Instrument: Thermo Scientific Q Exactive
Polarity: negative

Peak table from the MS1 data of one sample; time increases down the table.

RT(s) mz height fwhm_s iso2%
799 248.973 6.6e4 137 -
799 302.119 6.1e4 14 -
799 416.096 5.4e4 16 -
799 136.863 4.8e4 10 -
799 287.103 4.4e4 7 -
799 335.062 4.3e4 24 -
801 203.023 2.8e5 73 -
801 202.026 2.4e5 72 -
801 303.131 1.4e5 17 -
801 190.037 1.3e5 27 -
801 294.013 1.1e5 23 -
801 237.109 1.0e5 13 -
801 341.094 9.4e4 21 -
801 171.066 7.2e4 40 -
801 317.129 6.4e4 17 -
801 286.042 5.4e4 20 -
801 293.019 4.7e4 23 -
801 275.065 4.5e4 13 -
801 238.877 4.5e4 50 -
801 196.028 4.1e4 19 -
801 226.801 4.1e4 38 -
801 99.020 4.1e4 105 -
801 425.123 4.1e4 31 -
801 100.040 4.1e4 17 -
801 327.086 4.0e4 17 -
801 252.978 4.0e4 81 -
802 216.019 2.6e5 26 -
802 220.996 1.2e5 63 -
802 260.062 1.1e5 26 -
802 158.043 1.1e5 27 -
802 376.110 9.6e4 19 -
802 369.993 7.5e4 24 -
802 202.033 6.2e4 26 -
802 100.004 6.1e4 110 -
802 216.902 4.4e4 23 -
803 149.944 2.2e5 112 -
803 146.908 2.0e5 103 -
803 385.131 1.5e5 13 -
803 103.957 1.3e5 78 -
803 200.041 9.0e4 24 -
803 234.975 7.4e4 85 -
803 105.955 5.8e4 61 -
803 236.879 5.3e4 24 -
803 441.193 5.1e4 10 -
803 221.800 4.5e4 16 -
803 440.101 4.1e4 10 -
803 114.897 3.9e4 10 -
805 215.837 4.2e5 91 -
805 305.079 2.1e5 13 -
805 77.015 1.9e5 6 -
805 205.867 1.4e5 81 -
805 162.068 1.4e5 9 -
805 338.004 1.4e5 11 -
805 293.016 1.3e5 23 -
805 285.120 1.3e5 9 -
805 246.041 1.1e5 19 -
805 250.981 1.1e5 80 -
805 249.016 1.1e5 11 -
805 350.122 1.0e5 13 -
805 148.906 9.8e4 114 -
805 316.052 8.6e4 20 -
805 349.119 5.4e4 9 -
805 380.050 4.4e4 11 -
805 111.009 4.0e4 141 -
806 214.833 2.7e5 23 -
806 171.957 8.7e4 91 -
806 214.039 8.2e4 24 -
806 219.007 8.0e4 65 -
806 293.028 4.7e4 29 -
806 74.988 4.1e4 20 -
806 132.038 4.0e4 17 -
808 212.834 3.1e5 23 -
808 217.835 2.0e5 88 -
808 232.924 8.5e4 55 -
808 216.830 7.5e4 27 -
811 118.010 4.5e5 9 -
811 124.905 6.4e4 34 -
811 182.009 5.6e4 9 -
811 342.065 4.7e4 29 -
811 332.111 4.1e4 6 -
812 195.088 3.2e5 9 -
812 111.020 2.9e5 111 -
812 160.025 1.2e5 9 -
813 122.024 7.0e4 66 -
813 123.858 6.9e4 53 -
813 232.014 6.9e4 11 -
813 116.035 6.9e4 83 -
813 147.030 4.2e4 34 -
815 196.994 3.5e5 65 -
815 154.947 3.3e5 74 -
815 247.990 1.3e5 41 -
815 156.028 6.8e4 13 -
815 472.207 6.5e4 18 -
815 199.055 4.9e4 13 -
815 216.036 4.3e4 13 -
815 286.102 4.2e4 7 -
816 334.177 1.6e5 11 -
816 74.045 1.1e5 16 -
816 110.036 4.2e4 78 -
816 227.065 4.0e4 7 -
